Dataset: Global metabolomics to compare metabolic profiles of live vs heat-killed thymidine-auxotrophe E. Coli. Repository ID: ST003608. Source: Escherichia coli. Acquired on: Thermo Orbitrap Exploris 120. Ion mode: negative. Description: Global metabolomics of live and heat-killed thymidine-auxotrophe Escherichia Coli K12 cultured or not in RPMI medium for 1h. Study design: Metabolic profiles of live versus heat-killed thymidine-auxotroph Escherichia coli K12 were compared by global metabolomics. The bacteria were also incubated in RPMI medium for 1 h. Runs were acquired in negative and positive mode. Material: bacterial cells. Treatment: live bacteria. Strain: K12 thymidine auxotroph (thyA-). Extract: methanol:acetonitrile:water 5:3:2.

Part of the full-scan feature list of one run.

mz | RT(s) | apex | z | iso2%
117.929 | 106 | 3.4e5 | - | -
222.085 | 106 | 2.9e5 | - | -
461.167 | 106 | 1.1e5 | - | -
403.197 | 106 | 1.0e5 | - | -
280.000 | 106 | 1.0e5 | - | -
165.056 | 106 | 9.8e4 | - | -
213.880 | 106 | 8.8e4 | - | -
235.974 | 106 | 4.5e5 | - | -
297.171 | 106 | 1.3e5 | - | -
213.026 | 106 | 1.2e5 | - | -
192.083 | 106 | 1.2e5 | - | -
262.033 | 106 | 1.1e5 | - | -
227.041 | 106 | 8.2e4 | - | -
201.077 | 106 | 7.5e4 | - | -
173.037 | 106 | 7.2e4 | - | -
201.026 | 106 | 9.6e4 | - | -
118.924 | 106 | 6.2e4 | - | -
127.001 | 107 | 4.8e5 | - | -
322.000 | 107 | 1.9e5 | - | -
290.028 | 107 | 1.5e5 | - | -
241.057 | 107 | 1.2e5 | - | -
329.124 | 107 | 1.2e5 | - | -
236.096 | 107 | 4.0e5 | - | -
283.119 | 107 | 1.6e5 | - | -
234.064 | 107 | 1.4e5 | - | -
211.098 | 107 | 1.1e5 | - | -
287.063 | 107 | 8.0e4 | - | -
85.029 | 107 | 2.6e5 | - | -
157.069 | 107 | 1.3e5 | - | -
197.020 | 107 | 7.7e4 | - | -
224.056 | 107 | 6.9e4 | - | -
171.103 | 107 | 6.0e5 | - | -
357.977 | 107 | 3.0e5 | - | -
261.026 | 107 | 2.7e5 | - | -
185.082 | 107 | 2.7e5 | - | -
87.009 | 107 | 2.3e5 | - | -
175.080 | 107 | 2.3e5 | - | -
417.213 | 107 | 2.2e5 | - | -
169.833 | 107 | 2.1e5 | - | -
341.003 | 107 | 2.0e5 | - | -
